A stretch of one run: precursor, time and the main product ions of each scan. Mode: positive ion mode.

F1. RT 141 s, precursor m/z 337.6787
strong (>30%): 244.165 244.128 147.072 143.112
medium (5-30%): 233.128 229.151 226.121 171.108 136.070 130.043 120.074 110.064 84.072 84.038

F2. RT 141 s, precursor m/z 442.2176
strong (>30%): 217.079 203.100 199.069 116.065 110.065 102.047 86.089 84.036
medium (5-30%): 245.071 231.096 185.088 129.097 101.062 84.071

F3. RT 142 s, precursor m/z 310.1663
strong (>30%): 244.163 104.046
medium (5-30%): 286.162 245.151 245.127 226.156 217.129 147.109 130.081 129.097 120.075 84.073
weak (<5%): 300.171 116.065

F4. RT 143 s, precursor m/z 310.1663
strong (>30%): 244.162 104.047
medium (5-30%): 286.161 245.162 217.129 147.108 130.081 129.097 120.076 116.063 106.044 84.073
weak (<5%): 105.048 84.036

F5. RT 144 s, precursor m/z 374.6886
strong (>30%): 244.164 233.094 185.089 167.078
medium (5-30%): 245.147 226.153 217.132 215.083 147.108 120.075 104.046 102.048 84.073 84.037

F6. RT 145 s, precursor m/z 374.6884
strong (>30%): 244.164 233.093 185.089 167.078
medium (5-30%): 245.148 226.154 217.131 215.082 147.108 129.097 120.074 104.047 102.049 84.037

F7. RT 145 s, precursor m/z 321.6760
strong (>30%): 226.116 143.113 86.089
medium (5-30%): 229.121 198.123 183.107 171.111 144.117 120.073 118.079 115.079 102.046 87.091 84.037

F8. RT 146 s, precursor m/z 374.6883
strong (>30%): 244.163 233.093 167.078
medium (5-30%): 245.166 245.143 245.132 226.151 217.131 215.082 185.089 147.108 129.098 102.049 84.037

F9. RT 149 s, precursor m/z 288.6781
strong (>30%): 251.148 223.154 116.065 110.065
medium (5-30%): 252.152 224.158 178.131 111.067 86.089
weak (<5%): 206.128 161.107 138.061 117.068 93.037

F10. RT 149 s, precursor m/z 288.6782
strong (>30%): 251.148 223.153 116.064 110.065 86.089
medium (5-30%): 252.152 178.131 117.068
weak (<5%): 224.157 183.146 161.105 138.062 111.068 83.052

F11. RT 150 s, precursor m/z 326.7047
strong (>30%): 268.164 245.121 244.128 185.162 169.128 128.100 86.088
medium (5-30%): 310.214 217.133 171.110 147.072 130.044 120.076 84.038

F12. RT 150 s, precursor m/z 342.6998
strong (>30%): 243.132 230.111 215.136 213.084 86.089
medium (5-30%): 244.134 229.151 214.148 214.089 197.124 185.160 133.056 102.048 87.047

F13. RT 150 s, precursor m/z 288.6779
strong (>30%): 251.148 223.153 178.131 116.065 110.065
medium (5-30%): 252.153 111.066 86.089
weak (<5%): 181.102 179.135 161.109 138.062 95.054 93.036

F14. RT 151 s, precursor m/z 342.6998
strong (>30%): 243.132 230.111 215.137 213.085 86.089
medium (5-30%): 340.187 244.139 229.152 211.143 185.161 183.146 133.056 102.047 87.048

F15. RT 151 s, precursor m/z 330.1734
strong (>30%): 268.164 246.116 245.114 217.132 143.113
medium (5-30%): 218.136 172.117 171.107 148.056 141.099 130.045 120.074 86.089 84.036

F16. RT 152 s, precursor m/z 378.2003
strong (>30%): 316.151 229.152 212.100 86.089
medium (5-30%): 309.147 244.131 203.060 201.121 184.103 183.147 175.069 167.077 157.057 87.047

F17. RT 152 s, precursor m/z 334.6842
strong (>30%): 229.153 212.101 201.120 86.089
medium (5-30%): 309.146 230.155 202.124 195.073 184.105 167.077 156.098 141.097 139.081 125.065

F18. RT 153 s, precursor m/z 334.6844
strong (>30%): 229.152 212.101 201.121 86.089
medium (5-30%): 309.147 202.125 195.075 184.104 183.111 167.078 156.097 141.099 125.067 88.031

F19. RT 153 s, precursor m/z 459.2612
strong (>30%): 360.192 263.138 197.126 169.130
medium (5-30%): 459.260 361.195 264.138 170.133 126.049 98.053 86.088
weak (<5%): 229.152 198.127 120.076

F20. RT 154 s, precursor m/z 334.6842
strong (>30%): 229.153 212.100 201.121 86.089
medium (5-30%): 326.172 309.145 264.134 229.118 202.124 184.103 167.079 156.098 120.077 88.031

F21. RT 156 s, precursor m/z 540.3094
strong (>30%): 215.137 200.138
medium (5-30%): 537.306 417.741 409.247 316.187 228.133 216.137 211.142 183.147 155.113 141.099 126.050 86.089

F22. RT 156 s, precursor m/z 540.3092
strong (>30%): 215.137 200.137
medium (5-30%): 537.300 418.242 417.739 409.245 316.185 308.194 228.133 216.140 201.138 183.145 155.114 86.089

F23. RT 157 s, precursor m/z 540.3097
strong (>30%): 215.137 200.138
medium (5-30%): 418.242 417.737 409.243 316.184 308.197 294.178 228.131 216.142 183.146 155.111 141.098 86.089

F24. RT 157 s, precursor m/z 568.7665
strong (>30%): 413.719 413.222 284.124 214.114 186.120 127.082 86.089
medium (5-30%): 496.277 397.208 312.156 230.114 201.120 155.078 141.096

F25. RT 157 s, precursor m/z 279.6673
strong (>30%): 199.139 171.141 120.075
medium (5-30%): 268.203 263.141 200.149 197.115 183.123 182.111 169.130 112.988 105.062 87.046 86.090

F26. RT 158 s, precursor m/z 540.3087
strong (>30%): 215.138 200.137
medium (5-30%): 537.304 417.743 316.184 228.129 216.147 201.139 183.146 183.107 155.112 141.098 86.089 84.036

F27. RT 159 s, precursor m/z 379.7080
strong (>30%): 344.182 268.165 245.128 227.103 217.131 171.111 143.113 120.075 118.080 102.049
medium (5-30%): 326.171 229.117 199.105 84.038

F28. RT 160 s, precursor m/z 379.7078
strong (>30%): 344.181 268.165 245.125 229.115 227.102 217.131 143.113 120.074 118.081 102.049
medium (5-30%): 326.173 199.103 183.105 171.110

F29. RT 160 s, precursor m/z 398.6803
strong (>30%): 398.678 349.145
medium (5-30%): 396.214 390.181 389.667 378.684 350.151 326.147 294.171 245.084 200.107 197.794 141.068 86.091

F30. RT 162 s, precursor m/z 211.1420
strong (>30%): 211.141
medium (5-30%): 154.070 138.121 98.054 86.087 84.950
weak (<5%): 200.970 197.074 184.043 183.145 140.135 114.085 113.067 110.067

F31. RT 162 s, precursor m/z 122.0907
strong (>30%): 105.063
medium (5-30%): 122.090 106.071 105.025 79.046

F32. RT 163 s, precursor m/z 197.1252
strong (>30%): 197.125
medium (5-30%): 169.127 154.071 124.120 124.105
weak (<5%): 180.093 180.024 142.117 140.948 137.029 124.086 121.096 109.071 100.065

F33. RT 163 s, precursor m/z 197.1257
strong (>30%): 197.124
medium (5-30%): 169.127 154.070 124.102 100.068
weak (<5%): 191.007 180.105 175.982 153.096 123.962 113.970 113.068 98.051 74.922

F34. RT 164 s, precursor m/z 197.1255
strong (>30%): 197.126
medium (5-30%): 169.130 136.049 124.100 100.069 98.054
weak (<5%): 181.110 180.097 174.007 169.981 159.008 154.136 154.071 125.110

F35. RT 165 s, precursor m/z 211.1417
strong (>30%): 211.141
medium (5-30%): 157.025 154.072 98.053 86.088
weak (<5%): 188.031 184.150 170.959 164.103 161.070 155.074 154.121 143.995 105.061

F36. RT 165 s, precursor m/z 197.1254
strong (>30%): 197.126
medium (5-30%): 169.129 154.071
weak (<5%): 178.077 155.086 153.062 130.030 124.106 121.058 115.998

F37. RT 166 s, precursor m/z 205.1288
strong (>30%): 205.128 178.118
medium (5-30%): 196.129
weak (<5%): 198.135 197.131 182.073 181.134 179.120 177.075 168.125 114.999

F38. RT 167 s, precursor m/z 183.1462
strong (>30%): 183.146 156.134
medium (5-30%): 161.094 157.138
weak (<5%): 179.107 159.964 141.952 100.069 85.059 81.062

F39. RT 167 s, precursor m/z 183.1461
strong (>30%): 156.134
medium (5-30%): 183.146 179.107 177.979 168.072 165.076 162.099 161.096 159.965 142.036 141.952 100.075 83.073 81.064

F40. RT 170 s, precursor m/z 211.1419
strong (>30%): 211.142
medium (5-30%): 183.149 138.124 114.086 86.090
weak (<5%): 189.075 183.104 153.054 125.081 104.047 101.048 98.968 98.052 84.950

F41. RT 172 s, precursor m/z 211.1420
strong (>30%): 211.143
medium (5-30%): 183.146 154.069 138.119 114.085 98.051 86.090
weak (<5%): 153.028 126.073 110.054

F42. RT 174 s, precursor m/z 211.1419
strong (>30%): 211.143
medium (5-30%): 183.146 138.129 114.086 110.056 86.088
weak (<5%): 208.981 154.069 149.129 143.991 125.078 98.054 87.091 84.953

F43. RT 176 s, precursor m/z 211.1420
strong (>30%): 211.143
medium (5-30%): 201.118 193.019 185.111 184.021 183.149 168.028 167.021 142.018 138.123 98.055 86.093
weak (<5%): 180.071 115.071

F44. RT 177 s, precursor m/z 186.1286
strong (>30%): 163.112
medium (5-30%): 175.056 164.052 156.965 154.969 138.067 132.951 127.083 121.028 114.950 111.074 111.040 84.952 75.026

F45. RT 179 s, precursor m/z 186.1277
strong (>30%): 163.111 121.061
medium (5-30%): 182.123 181.120 173.078 164.114 152.073 140.104 129.093 127.094 114.971 113.022 86.088 75.019

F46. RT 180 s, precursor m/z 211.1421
strong (>30%): 211.141
medium (5-30%): 183.150 156.033 154.061 98.054 86.089
weak (<5%): 195.132 182.096 175.995 154.074 148.976 140.140 125.982 114.084

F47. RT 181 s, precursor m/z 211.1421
strong (>30%): 211.143
medium (5-30%): 183.141 86.089
weak (<5%): 190.995 172.025 154.071 144.003 138.124 131.065 115.999 110.062 98.055 84.952 74.969

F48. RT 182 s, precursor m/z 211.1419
strong (>30%): 211.144
medium (5-30%): 206.978 183.142 165.137 98.049 86.089
weak (<5%): 184.150 154.071 151.035 128.128 126.076 126.027 114.088 86.070

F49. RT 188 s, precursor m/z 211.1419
strong (>30%): 211.143
medium (5-30%): 206.093 188.950 185.014 183.148 175.134 166.906 138.125 137.102 102.964 98.054 86.102 86.087
weak (<5%): 135.087

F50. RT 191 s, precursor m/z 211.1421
strong (>30%): 211.142
medium (5-30%): 205.139 86.089
weak (<5%): 195.998 195.116 193.183 187.042 184.150 183.147 166.122 149.065 138.121 124.990 98.050

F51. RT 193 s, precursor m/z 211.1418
strong (>30%): 211.144
medium (5-30%): 189.076 183.141 86.089
weak (<5%): 196.071 176.999 165.137 165.063 152.928 151.028 140.134 138.126 116.979 98.052

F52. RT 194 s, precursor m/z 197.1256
strong (>30%): 197.125
medium (5-30%): 169.131 154.069 141.132 115.951 98.054
weak (<5%): 181.150 170.085 155.981 154.044 133.964 110.050 110.021 101.067

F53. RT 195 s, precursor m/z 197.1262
strong (>30%): 197.125
medium (5-30%): 169.124 138.082 128.052 125.070 125.022 113.068 100.067 98.054
weak (<5%): 169.106 154.071 124.106 112.020

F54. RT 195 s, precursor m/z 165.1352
strong (>30%): 138.121 111.110 96.075 82.059
medium (5-30%): 165.134 162.066 154.070 139.111 139.012 138.094 129.055 121.093 107.066 92.018

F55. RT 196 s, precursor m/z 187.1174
strong (>30%): 187.117 163.115
medium (5-30%): 185.051 182.078 174.038 161.094 155.042 152.062 150.075 145.048 140.991 135.001 126.044 124.021

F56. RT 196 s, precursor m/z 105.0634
strong (>30%): 105.064
medium (5-30%): 103.048 79.046

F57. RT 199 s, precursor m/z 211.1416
strong (>30%): 211.138
medium (5-30%): 138.122 138.071 111.972 98.055 86.089
weak (<5%): 186.986 186.946 167.024 165.083 131.922 127.079 87.090

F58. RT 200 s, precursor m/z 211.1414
strong (>30%): 211.141
medium (5-30%): 198.994 188.012 187.979 166.908 160.040 154.070 153.065 149.997 121.070 114.086 98.052 86.090
weak (<5%): 183.137

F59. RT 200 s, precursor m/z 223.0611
strong (>30%): 223.065
medium (5-30%): 216.973 208.031 207.026 200.074 191.001 186.856 168.053 166.053 159.970 157.966 153.997 137.005 84.952

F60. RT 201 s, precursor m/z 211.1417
strong (>30%): 211.141
medium (5-30%): 188.917 154.070 112.023 86.089
weak (<5%): 194.113 193.147 188.071 173.002 171.089 155.152 138.145 138.121

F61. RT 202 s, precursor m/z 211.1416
strong (>30%): 211.141
medium (5-30%): 194.111 188.822 183.143 162.000 154.068 138.121 126.045 125.978 119.076 98.056
weak (<5%): 160.026 131.926 127.083

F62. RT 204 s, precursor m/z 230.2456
strong (>30%): 230.245
medium (5-30%): 215.015 151.934 141.031 125.064

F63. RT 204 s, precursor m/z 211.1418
strong (>30%): 211.142 86.091
medium (5-30%): 209.141 193.081 186.959 183.151 169.083 155.145 149.011 138.101 114.084 104.957 98.055 83.003

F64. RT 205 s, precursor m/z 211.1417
strong (>30%): 211.141
medium (5-30%): 183.143 138.128 135.091 86.089
weak (<5%): 194.110 194.000 156.086 154.070 98.052

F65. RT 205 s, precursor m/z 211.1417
strong (>30%): 211.140
medium (5-30%): 184.146 183.148 170.003 166.117 154.068 150.019 139.127 138.122 126.976 86.087
weak (<5%): 197.193 155.073 126.074

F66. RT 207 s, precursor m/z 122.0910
strong (>30%): 105.064
medium (5-30%): 122.091 106.067
weak (<5%): 103.047 98.986 90.939 79.045 77.027

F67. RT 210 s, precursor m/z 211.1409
strong (>30%): 211.142
medium (5-30%): 183.142 138.123 138.110 127.079 114.085 111.010 98.058 86.088
weak (<5%): 199.062 189.081 167.153 140.139 74.923

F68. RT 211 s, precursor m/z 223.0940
strong (>30%): 177.051 149.019
medium (5-30%): 206.026 162.091 153.025 150.023 121.024 101.942
weak (<5%): 193.115 193.104 190.997 138.011 129.052 116.962

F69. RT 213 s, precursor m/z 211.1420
strong (>30%): 211.142
medium (5-30%): 199.118 183.146 154.071 138.129 98.051 86.087
weak (<5%): 191.003 170.992 153.053 140.139 114.082 98.951 82.015

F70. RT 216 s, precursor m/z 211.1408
strong (>30%): 211.142
medium (5-30%): 183.141 86.089
weak (<5%): 206.028 193.961 188.021 167.949 155.147 155.073 154.072 150.989 147.002 118.956 98.052

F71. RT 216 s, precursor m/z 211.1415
strong (>30%): 211.143
medium (5-30%): 183.147 154.069 138.118 86.090
weak (<5%): 206.030 184.133 177.068 166.003 154.127 150.190 147.943 129.926 100.987

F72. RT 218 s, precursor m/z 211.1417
strong (>30%): 211.142
medium (5-30%): 183.149 86.090
weak (<5%): 193.085 188.126 188.025 155.151 154.068 146.994 131.919 127.079 119.086 104.006 84.953

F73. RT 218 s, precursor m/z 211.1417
strong (>30%): 211.142
medium (5-30%): 183.147 86.089 84.954
weak (<5%): 195.128 187.225 182.001 166.107 158.014 154.066 138.124 115.029 90.890 85.092

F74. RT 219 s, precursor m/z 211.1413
strong (>30%): 211.142
medium (5-30%): 183.147 154.071 138.122 98.054 86.089
weak (<5%): 200.087 187.101 168.940 167.073 155.080 95.037 86.065 85.955

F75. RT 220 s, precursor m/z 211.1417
strong (>30%): 211.141
medium (5-30%): 167.159 138.125 114.083 98.053 86.089
weak (<5%): 171.074 154.075 135.965 133.959 131.079 126.036 125.067 88.950

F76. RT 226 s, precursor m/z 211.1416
strong (>30%): 211.142
medium (5-30%): 183.149 154.070 145.941 98.052 86.089 80.045
weak (<5%): 194.114 141.102 110.080

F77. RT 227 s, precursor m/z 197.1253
strong (>30%): 197.125
medium (5-30%): 170.073 169.129
weak (<5%): 182.997 182.084 180.098 154.070 153.024 141.134 139.085 132.972 111.038 98.050 74.924

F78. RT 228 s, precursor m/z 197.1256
strong (>30%): 197.126
medium (5-30%): 190.960 174.013 169.129 154.069 149.959 114.972 98.052
weak (<5%): 179.115 170.998 141.133 132.975

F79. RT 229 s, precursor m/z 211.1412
strong (>30%): 211.141
medium (5-30%): 184.954 183.142 98.051 86.106 86.088
weak (<5%): 209.203 189.078 167.163 165.002 154.068 123.071 105.025 84.953

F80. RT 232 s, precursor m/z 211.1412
strong (>30%): 211.142
medium (5-30%): 199.951 183.151 176.031 154.073 143.989 138.122 98.050 86.087
weak (<5%): 188.017 182.991 156.143 155.142 82.035

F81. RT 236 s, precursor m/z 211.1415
strong (>30%): 211.141
medium (5-30%): 207.051 186.025 154.067 131.928 126.123 114.084 100.071 86.090
weak (<5%): 155.074 113.957 98.053 86.052 84.955

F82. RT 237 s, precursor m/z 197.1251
strong (>30%): 197.127
medium (5-30%): 180.092 174.075 173.105 154.068 153.003 134.988 122.023 113.930 110.054 98.053 81.061
weak (<5%): 176.053 113.064

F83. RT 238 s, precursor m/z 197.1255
strong (>30%): 197.125
medium (5-30%): 175.993 169.129 169.072 168.066 154.074 151.034 149.954 146.993 124.106 96.047
weak (<5%): 154.056 141.135

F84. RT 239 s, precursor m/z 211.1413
strong (>30%): 211.140
medium (5-30%): 185.129 154.071 114.084 98.051 86.089
weak (<5%): 183.142 167.022 155.967 152.065 150.009 135.092 122.094 119.017

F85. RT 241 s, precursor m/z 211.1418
strong (>30%): 211.142
medium (5-30%): 198.135 180.005 154.067 143.990 138.121 134.978 114.080 98.052 86.091
weak (<5%): 194.116 148.983 87.091 84.953

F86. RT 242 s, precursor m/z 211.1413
strong (>30%): 211.139
medium (5-30%): 183.143 169.969 156.150 140.138 138.126 125.892 125.067 124.112 114.083 111.076 98.053 84.952
weak (<5%): 132.974

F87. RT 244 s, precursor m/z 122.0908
strong (>30%): 105.063
medium (5-30%): 122.091 106.065
weak (<5%): 110.023 103.046 98.986 83.053 82.004 79.045

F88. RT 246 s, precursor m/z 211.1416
strong (>30%): 211.142
medium (5-30%): 183.147 98.054 86.089
weak (<5%): 192.099 189.065 155.147 154.075 148.964 138.122 134.099 130.929 114.084 94.059

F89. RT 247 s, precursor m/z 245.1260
strong (>30%): 243.073 229.092 217.127 186.910 179.992 173.138 165.939 161.947 154.075 145.094 145.001 124.082 120.071 98.054

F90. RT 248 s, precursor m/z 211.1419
strong (>30%): 211.141
medium (5-30%): 183.145 86.088 86.039
weak (<5%): 188.993 155.147 154.061 150.882 149.010 138.122 126.021 125.063 102.963 98.051

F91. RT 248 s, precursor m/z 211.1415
strong (>30%): 211.141
medium (5-30%): 154.068 138.125 98.053 87.094 86.089 84.951
weak (<5%): 183.141 181.067 174.038 160.902 155.153 145.032 128.978

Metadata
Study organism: Homo sapiens
Mass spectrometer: maXis
Material: culture supernatant
Medium: tryptic soy broth
Method: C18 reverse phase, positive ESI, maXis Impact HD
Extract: SPE, 100% methanol elution
Strain: Lactobacillus jensenii 269-3
Setting: aerobic
Data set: HMP cultures full set
